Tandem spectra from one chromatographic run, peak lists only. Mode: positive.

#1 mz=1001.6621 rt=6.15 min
104.1064 177; 184.0733 224; 240.1001 22; 480.3443 820; 481.3468 226; 482.3542 60; 504.3446 52; 522.3549 999; 523.3575 310; 524.3579 55;
536.3653 20

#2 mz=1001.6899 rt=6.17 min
104.1064 185; 184.0737 218; 240.0992 36; 480.3437 999; 481.3471 222; 482.3522 50; 504.3428 46; 522.3551 896; 523.3569 257; 524.3608 37;
1001.6887 133

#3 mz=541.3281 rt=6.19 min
104.1068 443; 146.9818 202; 162.9456 41; 176.9912 22; 180.9558 32; 184.0728 50; 339.2889 236; 340.2928 30; 441.2376 36; 445.2005 23;
475.2117 45; 485.2627 999; 486.2659 96; 504.2772 22; 504.3437 69; 505.3452 34

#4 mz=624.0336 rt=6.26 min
331.9525 20; 393.9696 43; 413.9763 30; 455.9863 31; 475.9925 33; 477.9884 53; 540.0043 138; 558.0164 47; 622.0286 999; 624.0310 28

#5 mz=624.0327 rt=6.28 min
393.9698 33; 413.9760 20; 415.9709 25; 455.9864 26; 475.9930 30; 477.9876 55; 540.0049 111; 558.0151 40; 622.0291 999; 624.0314 30

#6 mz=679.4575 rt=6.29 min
102.0700 34; 104.1050 84; 121.0974 42; 184.0728 50; 190.1196 36; 191.0883 35; 246.9961 38; 280.9802 37; 295.9278 34; 417.0626 38;
436.4182 37; 442.0463 34; 451.0351 39; 475.2322 38; 498.1920 36; 505.3450 42; 523.3519 47; 525.9562 37; 544.3349 35; 622.0312 60;
663.8448 39; 679.4576 999

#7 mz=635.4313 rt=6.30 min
102.0654 27; 104.1023 29; 126.0713 29; 136.0625 27; 164.8381 33; 184.0714 58; 206.0458 25; 276.0083 28; 305.9755 23; 322.0341 27;
323.9547 27; 354.3226 23; 400.3344 23; 409.7875 31; 422.8181 25; 440.1716 23; 448.5476 24; 474.1883 24; 510.8762 24; 605.9505 24;
610.8240 30; 635.4310 999

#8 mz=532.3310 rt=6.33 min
104.1052 540; 146.9792 246; 170.0142 42; 184.0708 127; 220.0354 69; 221.0201 48; 226.0819 59; 327.2854 233; 328.2892 63; 389.3029 87;
390.3073 38; 391.2817 45; 427.2530 51; 429.2347 38; 471.2805 984; 472.2825 411; 473.2583 999; 474.2622 158; 475.2635 67; 490.3575 46;
530.3513 194; 532.3342 177

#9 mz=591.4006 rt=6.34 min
46.9092 53; 104.1051 195; 124.9991 97; 129.9655 64; 145.9927 51; 155.0045 53; 174.9034 52; 184.0725 168; 184.1146 52; 206.9069 52;
208.9276 88; 236.9733 55; 249.9878 73; 256.0135 63; 257.0028 68; 259.9525 54; 269.0030 82; 282.0041 52; 368.8373 59; 507.2533 68;
510.3375 72; 591.3998 999

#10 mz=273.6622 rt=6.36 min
67.9220 133; 102.9230 156; 118.9197 630; 136.9305 999; 140.9265 120; 154.9399 650; 156.9184 115; 161.9623 120; 162.9458 271; 169.0267 144;
172.9474 170; 180.9551 178; 184.0698 234; 190.9601 278; 192.9551 251; 194.9212 129; 198.9664 133; 210.9656 125; 216.9756 158; 228.9755 166;
229.9851 118; 255.1166 114

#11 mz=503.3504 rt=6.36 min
104.1062 132; 110.1037 25; 112.9903 25; 124.9975 27; 136.9290 38; 175.1453 29; 184.0719 85; 210.9635 24; 222.9553 30; 292.2984 50;
310.3033 25; 333.1433 30; 334.3072 34; 365.1513 24; 365.3013 96; 366.3125 28; 428.2070 24; 459.2144 57; 460.1650 28; 460.2161 27;
501.3366 26; 503.3499 999

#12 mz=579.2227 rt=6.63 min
98.9968 138; 106.0514 149; 133.0645 126; 170.9178 212; 173.0154 132; 184.0728 464; 194.9377 239; 206.0516 130; 238.9221 231; 239.9357 220;
250.9637 139; 256.9380 999; 267.2661 143; 285.9597 332; 299.0079 141; 312.9799 149; 338.9358 132; 341.2974 281; 342.0608 130; 377.0892 126;
413.8432 141; 552.2117 166

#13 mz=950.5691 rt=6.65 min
98.9838 36; 106.0495 85; 155.0091 118; 173.0213 53; 184.0712 88; 242.0443 44; 260.0512 66; 267.2664 52; 341.3039 999; 342.3074 286;
343.3129 33; 354.2976 138; 355.3010 21; 421.2702 329; 422.2703 89; 508.3003 195; 509.3119 30; 524.3746 24; 525.3692 22; 526.3106 294;
527.3155 73

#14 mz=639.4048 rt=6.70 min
111.0423 16; 133.0668 12; 142.0625 14; 149.0212 12; 172.9517 16; 184.0710 35; 193.7685 14; 197.1254 13; 244.1252 20; 247.2118 13;
273.9806 16; 292.2307 14; 303.1869 16; 310.8772 12; 328.1868 12; 434.8003 13; 477.2240 12; 499.2531 18; 553.3025 18; 555.2925 17;
590.9498 13; 639.4055 999

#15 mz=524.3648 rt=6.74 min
104.1055 153; 124.9982 48; 184.0715 999; 185.0743 44; 258.1068 31; 341.3010 89; 506.3534 30; 524.3646 157

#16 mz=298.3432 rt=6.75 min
111.1123 6; 129.9584 6; 136.9255 9; 140.0119 6; 147.1112 8; 156.1713 17; 157.1742 6; 158.1883 143; 159.1906 33; 184.0736 6;
184.2032 27; 185.2072 6; 186.2188 151; 187.2211 27; 193.9186 6; 199.8593 6; 202.9539 8; 215.8818 11; 217.9609 6; 264.1185 6;
267.8758 6; 298.3432 999

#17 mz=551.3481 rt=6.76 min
104.1057 87; 124.9986 24; 163.0131 24; 184.0712 254; 185.0714 29; 211.0308 29; 220.0351 58; 240.0965 43; 256.0015 24; 282.0027 36;
284.0045 26; 311.0170 27; 341.2996 53; 465.2395 27; 506.3525 163; 507.3549 58; 522.2609 23; 524.2607 29; 524.3625 78; 525.3663 35;
539.2592 41; 551.3474 999

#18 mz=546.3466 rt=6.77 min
104.1054 300; 105.1083 23; 133.0847 28; 146.9792 263; 165.0893 21; 184.0721 45; 247.2014 51; 291.2288 23; 341.3002 203; 342.3050 47;
443.2472 33; 487.2735 999; 488.2766 229; 489.2770 47; 506.3544 50; 546.3447 150

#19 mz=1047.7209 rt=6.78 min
104.1057 103; 184.0716 197; 506.3538 46; 524.3658 999; 525.3683 258; 526.3708 43; 1047.7201 120

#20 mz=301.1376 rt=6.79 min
104.1067 228; 105.1117 117; 112.9889 406; 118.9175 178; 124.9987 206; 130.9997 102; 136.9301 310; 148.0370 142; 154.9395 98; 158.0382 143;
162.9443 427; 167.0422 106; 180.9572 140; 181.0228 93; 184.0708 999; 186.2185 128; 192.9536 310; 198.9655 210; 210.9675 90; 237.9854 94;
298.3433 144; 299.3453 791

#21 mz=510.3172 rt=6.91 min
98.9836 233; 104.1061 87; 155.0097 502; 155.0328 89; 169.1871 48; 177.1166 46; 184.0711 177; 244.1644 45; 292.2969 446; 293.2999 82;
294.3123 155; 336.3241 64; 338.3040 999; 339.3071 247; 356.3191 166; 367.3220 120; 368.3199 102; 451.2579 50; 507.3274 642; 507.4023 63;
508.3292 438; 508.3834 60

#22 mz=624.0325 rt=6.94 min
393.9696 35; 413.9757 21; 415.9712 22; 455.9863 34; 475.9914 31; 477.9869 50; 540.0051 121; 558.0150 40; 622.0284 999; 624.0312 25

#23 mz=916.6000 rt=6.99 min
142.0255 32; 155.0093 47; 198.0514 39; 294.3150 205; 295.3184 48; 312.3246 145; 313.3276 29; 392.2876 41; 423.2893 27; 448.3172 131;
449.3189 32; 466.3281 999; 467.3306 263; 468.3329 61

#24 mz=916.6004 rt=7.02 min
155.0098 79; 198.0543 23; 294.3148 219; 295.3170 53; 312.3250 136; 313.3296 45; 392.2939 34; 423.2839 29; 448.3164 117; 449.3194 34;
466.3280 999; 467.3305 282; 468.3344 56

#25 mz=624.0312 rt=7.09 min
331.9542 27; 393.9705 31; 413.9755 23; 415.9705 22; 455.9861 26; 475.9923 30; 477.9888 60; 540.0049 125; 558.0151 41; 622.0281 999;
624.0305 24

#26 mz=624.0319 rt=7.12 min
393.9697 32; 413.9746 24; 415.9700 20; 455.9855 28; 475.9930 25; 477.9873 55; 540.0049 121; 558.0146 39; 622.0286 999; 624.0315 25

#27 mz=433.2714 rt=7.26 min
70.8883 218; 112.9981 616; 124.9556 218; 136.1176 255; 141.9700 232; 142.0079 238; 153.9870 215; 155.0727 222; 166.0039 218; 169.0258 999;
183.9380 222; 184.0759 218; 188.0258 218; 202.1073 232; 205.0114 268; 217.0397 261; 253.0779 225; 270.1085 241; 355.1802 238; 390.2647 222;
391.1833 324; 409.1990 268

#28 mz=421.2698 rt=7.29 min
93.0744 109; 95.0865 138; 98.9835 310; 113.0009 507; 123.1210 159; 149.1376 104; 155.0094 999; 157.1636 114; 163.0167 119; 169.0250 583;
169.0553 102; 183.1759 109; 186.9290 114; 196.9718 187; 243.9254 110; 269.0771 125; 274.0792 115; 298.1716 119; 307.2601 161; 313.1100 102;
315.2133 119; 419.2789 284

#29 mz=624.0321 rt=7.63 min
331.9516 26; 393.9694 39; 413.9774 23; 415.9697 21; 455.9843 25; 475.9920 34; 477.9882 51; 540.0049 118; 541.0057 21; 558.0152 37;
622.0281 999; 624.0303 28

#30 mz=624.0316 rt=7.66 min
393.9693 32; 413.9758 23; 415.9709 24; 455.9856 27; 475.9917 35; 477.9881 54; 540.0049 118; 558.0147 37; 622.0282 999; 624.0325 24

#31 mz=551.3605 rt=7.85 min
113.9758 324; 127.9930 292; 131.9844 254; 141.9712 251; 142.0130 341; 155.9855 308; 159.9829 389; 170.0035 532; 184.0173 999; 188.0115 504;
198.0302 568; 202.0271 409; 211.9156 326; 229.9274 278; 230.9354 266; 247.9349 253; 254.1027 302; 282.1260 971; 283.1345 630; 285.9534 465;
301.1481 397; 319.1560 490

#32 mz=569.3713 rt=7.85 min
125.9955 882; 156.0220 722; 170.0012 941; 181.9999 583; 184.0217 853; 188.0151 707; 200.0398 620; 212.0525 591; 226.0715 714; 226.9876 561;
240.0819 613; 243.9473 540; 277.1218 656; 282.1279 991; 283.1343 941; 284.1386 999; 301.1481 707; 310.1241 613; 319.1561 853; 343.2182 591;
360.1776 627; 567.3108 591

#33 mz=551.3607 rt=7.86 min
113.9746 271; 127.9925 431; 129.9711 270; 141.9718 461; 159.9787 246; 170.0039 366; 184.0165 433; 184.0712 263; 184.9239 238; 188.0118 476;
202.0292 373; 209.9381 245; 211.9158 323; 212.9227 298; 229.9266 283; 230.9347 305; 282.1293 734; 283.1289 413; 284.1393 310; 285.9526 999;
301.1443 305; 319.1528 318

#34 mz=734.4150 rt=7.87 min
184.0728 999; 185.0758 73; 227.9504 63; 239.9462 173; 240.9566 55; 252.9780 61; 257.9587 186; 280.1298 58; 282.1269 146; 320.0776 74;
376.1471 60; 394.1197 55; 395.1191 71; 412.1327 86; 413.1310 87; 430.1398 93; 451.1971 61; 468.1546 327; 469.1570 67; 491.2395 54;
524.2251 160; 734.4167 86

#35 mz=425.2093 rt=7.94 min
111.0860 64; 112.9990 81; 114.0002 59; 115.9826 60; 133.9843 69; 140.9994 54; 147.9612 53; 149.0197 85; 151.0031 55; 154.9968 59;
169.0260 92; 194.0130 55; 207.0620 92; 254.9828 60; 281.1344 335; 282.1261 59; 327.1368 89; 365.1887 510; 366.1905 75; 367.2072 96;
383.2055 55; 425.2082 999

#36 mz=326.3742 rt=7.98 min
108.0855 15; 111.0316 16; 127.9812 17; 131.0122 18; 136.9317 22; 143.0247 16; 165.0946 15; 184.2061 33; 185.2019 16; 186.2195 311;
187.2217 66; 196.9255 15; 207.8724 17; 209.1199 17; 209.8836 16; 215.8842 18; 233.8945 23; 251.9094 24; 270.1290 16; 277.3410 18;
318.0544 17; 326.3738 999

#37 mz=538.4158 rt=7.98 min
104.1058 732; 117.0683 96; 124.9983 319; 125.0256 116; 155.0106 107; 159.0945 98; 184.0705 987; 188.0678 98; 204.9129 112; 209.9370 113;
275.0616 99; 301.1400 99; 324.2041 98; 341.3048 112; 347.1981 112; 373.3437 101; 396.3558 108; 416.8478 101; 501.0533 108; 504.3423 113;
536.3683 105; 538.4120 999

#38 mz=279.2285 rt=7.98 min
95.0826 94; 112.9965 113; 117.9540 106; 121.0271 106; 121.0613 104; 131.0850 132; 140.0075 96; 149.0200 999; 149.0610 116; 149.0974 118;
150.0288 173; 156.8933 132; 165.9692 104; 167.9153 149; 168.9633 132; 169.9333 113; 172.9083 104; 174.8716 106; 194.0047 106; 201.0445 154;
210.9058 96; 225.8820 104

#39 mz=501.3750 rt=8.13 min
110.1045 29; 123.0807 22; 134.9803 47; 136.0597 47; 136.9282 24; 137.1283 23; 140.1405 24; 193.1546 25; 229.9472 23; 235.8992 24;
313.2737 23; 333.1857 27; 343.2677 22; 346.7272 29; 375.0350 25; 386.2307 25; 392.6993 23; 407.9026 22; 440.0467 25; 452.8902 23;
494.2555 26; 501.3745 999

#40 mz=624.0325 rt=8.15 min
331.9538 27; 393.9683 40; 413.9757 25; 415.9712 23; 455.9848 30; 475.9912 33; 477.9879 54; 540.0050 139; 558.0143 44; 622.0286 999;
624.0315 25

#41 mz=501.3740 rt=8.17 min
107.0865 75; 125.0022 90; 165.0372 78; 176.9897 75; 189.1642 79; 198.0446 91; 209.0555 102; 211.1155 78; 214.0136 104; 225.0870 100;
266.8710 101; 273.1125 79; 292.9534 87; 314.2823 95; 352.0738 81; 367.3281 120; 372.4103 73; 407.3167 75; 407.6938 86; 467.9414 82;
471.1158 77; 501.3755 999

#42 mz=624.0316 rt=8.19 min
393.9695 34; 413.9775 24; 455.9857 24; 475.9928 26; 477.9876 52; 540.0050 131; 558.0155 44; 622.0285 999; 624.0316 24

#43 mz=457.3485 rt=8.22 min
109.1057 62; 112.9975 62; 141.9593 69; 158.0196 78; 162.1112 82; 165.9708 59; 174.1494 66; 184.0190 57; 189.1148 70; 192.9503 59;
197.0194 61; 215.0647 72; 217.1160 58; 251.9188 66; 269.1490 58; 303.9141 64; 307.1389 66; 321.1631 62; 325.1509 60; 357.0369 66;
378.9408 58; 457.3478 999

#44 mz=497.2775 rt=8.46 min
84.0015 98; 112.9996 98; 135.9808 82; 137.9325 85; 139.0202 103; 149.1316 103; 165.0219 110; 169.0238 426; 184.0722 314; 200.0160 97;
217.1247 93; 258.1212 94; 270.7852 84; 313.1346 87; 322.3432 132; 323.3543 175; 337.3055 88; 441.2212 117; 442.2166 193; 478.3281 210;
495.2679 87; 497.2792 999

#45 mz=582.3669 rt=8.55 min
95.0833 42; 98.9804 81; 107.0851 40; 109.1000 39; 135.1168 40; 147.1185 33; 155.0095 216; 165.1295 33; 173.0189 147; 201.1689 33;
260.0452 51; 263.2321 38; 305.2414 40; 323.3253 46; 341.3356 41; 397.3607 999; 398.3644 307; 399.3735 37; 410.3532 96; 411.3585 35;
477.3263 57; 558.0064 70

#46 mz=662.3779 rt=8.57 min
165.9653 121; 166.0026 121; 181.9975 136; 196.0098 114; 208.0098 181; 209.0162 115; 210.0279 117; 211.0227 108; 221.0210 94; 226.0232 96;
239.0290 176; 247.0343 88; 248.0419 109; 301.0799 112; 310.1242 123; 340.1361 203; 356.1315 93; 358.1505 792; 359.1561 999; 360.1592 317;
361.1549 221; 622.0040 103

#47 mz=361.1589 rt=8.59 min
130.9966 640; 140.9821 999; 142.9758 425; 150.9760 589; 154.9949 555; 157.0120 451; 164.9929 732; 165.0119 380; 166.9985 574; 169.0082 739;
170.9915 911; 174.9864 400; 176.9906 659; 179.0024 526; 181.0094 446; 184.9815 550; 185.0060 820; 186.9986 489; 189.0014 451; 191.0053 859;
193.0107 444; 205.0063 410

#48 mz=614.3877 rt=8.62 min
198.0289 72; 224.0454 93; 237.0515 59; 238.0594 116; 242.0544 66; 250.0610 58; 251.0690 68; 264.0773 66; 275.0661 110; 276.0728 77;
277.0845 189; 278.0906 139; 289.0828 62; 295.0938 266; 332.1382 214; 333.1423 83; 334.1530 999; 335.1589 405; 336.1620 81; 337.1622 217;
352.1676 114; 353.1654 59

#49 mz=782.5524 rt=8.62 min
135.1133 59; 146.9786 999; 164.9886 52; 184.0707 971; 265.2477 87; 415.2099 57; 441.2229 90; 467.2438 115; 481.2614 80; 483.2705 53;
504.3283 57; 577.5054 424; 578.5098 143; 579.5173 139; 599.4885 624; 600.3967 52; 600.4930 317; 601.4984 122; 723.4786 391; 724.4868 282;
725.4931 82; 782.5521 617

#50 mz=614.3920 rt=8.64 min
224.0505 122; 236.0459 76; 238.0619 137; 255.0651 88; 264.0758 105; 275.0680 139; 277.0860 295; 278.0930 133; 286.1315 86; 289.0855 86;
291.0986 89; 295.0958 231; 296.0996 78; 305.1131 106; 332.1387 183; 333.1445 93; 334.1564 999; 335.1611 357; 336.1658 94; 337.1639 78;
338.1652 82; 352.1674 142

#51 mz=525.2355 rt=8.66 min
95.0924 52; 123.0388 44; 174.9942 40; 177.0935 45; 177.1597 40; 180.1006 46; 184.0741 272; 184.0999 58; 185.0722 40; 197.0362 42;
204.7896 40; 244.1583 46; 284.8587 40; 285.1238 44; 289.9065 47; 314.1346 40; 341.3026 147; 342.3049 68; 364.1635 41; 397.1237 41;
485.2745 40; 525.2365 999

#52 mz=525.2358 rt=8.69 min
93.0872 33; 109.1036 32; 111.0431 33; 124.9979 34; 150.9492 36; 155.0098 67; 165.0884 35; 184.0724 97; 186.0821 35; 235.0909 39;
276.9101 33; 341.3023 160; 342.3026 39; 344.0269 36; 346.8642 32; 354.2976 45; 361.1528 44; 375.8169 35; 391.1656 54; 455.9963 37;
485.2719 32; 525.2375 999

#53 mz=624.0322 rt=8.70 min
393.9696 36; 413.9759 31; 415.9731 23; 455.9863 32; 475.9927 34; 477.9875 52; 540.0047 144; 558.0141 50; 622.0289 999; 624.0324 30

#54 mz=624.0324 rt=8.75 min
331.9517 22; 393.9702 38; 413.9756 27; 455.9870 24; 475.9927 29; 477.9884 52; 540.0045 119; 558.0153 41; 622.0287 999; 624.0327 27

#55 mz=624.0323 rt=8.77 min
393.9702 38; 413.9751 23; 455.9875 29; 475.9920 30; 477.9882 57; 540.0051 116; 541.0054 23; 558.0153 45; 622.0285 999; 624.0336 27

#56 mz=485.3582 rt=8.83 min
148.9266 96; 177.0169 107; 177.8907 107; 185.1209 88; 185.9549 86; 187.0298 86; 197.0084 88; 213.0814 100; 226.9301 120; 231.0459 99;
242.0635 88; 257.9669 103; 274.9325 95; 282.9965 95; 310.0938 135; 319.1361 105; 337.9780 104; 369.2093 116; 388.0380 96; 398.8409 95;
457.8748 103; 485.3589 999

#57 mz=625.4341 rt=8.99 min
331.9537 24; 351.9587 20; 393.9690 45; 413.9762 22; 415.9702 30; 455.9854 31; 475.9904 38; 477.9882 57; 540.0041 136; 541.0065 37;
558.0123 55; 622.0281 999; 623.0299 351

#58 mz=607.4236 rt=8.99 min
127.9900 281; 129.9709 179; 141.9699 178; 155.9878 140; 168.0045 143; 170.0029 256; 184.0173 453; 188.0120 215; 198.0355 188; 199.0406 144;
202.0280 268; 308.1448 160; 310.1584 602; 311.1661 434; 312.1729 152; 327.1610 254; 329.1763 364; 347.1831 215; 351.2266 999; 352.2299 204;
411.2161 200; 607.4149 413

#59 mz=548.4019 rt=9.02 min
98.9763 30; 101.1396 25; 107.0889 25; 109.0983 44; 142.0220 28; 155.0080 169; 163.1480 25; 173.0202 51; 196.2024 25; 250.2480 30;
313.1976 44; 376.3896 999; 377.3925 319; 377.4404 43; 378.3949 52; 394.4005 255; 395.4032 77; 474.3629 121; 487.2754 27; 530.3893 108;
531.3937 45; 548.3999 233

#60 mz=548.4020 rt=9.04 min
142.0243 49; 155.0089 174; 210.2198 43; 223.0771 32; 295.1903 48; 313.2033 55; 331.2028 54; 369.2186 32; 376.3893 999; 377.3916 323;
394.3998 351; 395.4036 187; 474.3618 107; 474.4493 31; 475.3707 59; 483.1176 33; 487.2757 40; 507.2962 33; 530.3864 102; 531.3954 59;
531.4784 33; 548.4014 288

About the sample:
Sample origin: Homo sapiens
Instrument: maXis
Preparation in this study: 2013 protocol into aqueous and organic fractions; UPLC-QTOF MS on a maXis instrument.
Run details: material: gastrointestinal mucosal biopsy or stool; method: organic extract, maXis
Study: Human dataset
Keywords: Human, Gastrointestinal tract
Repository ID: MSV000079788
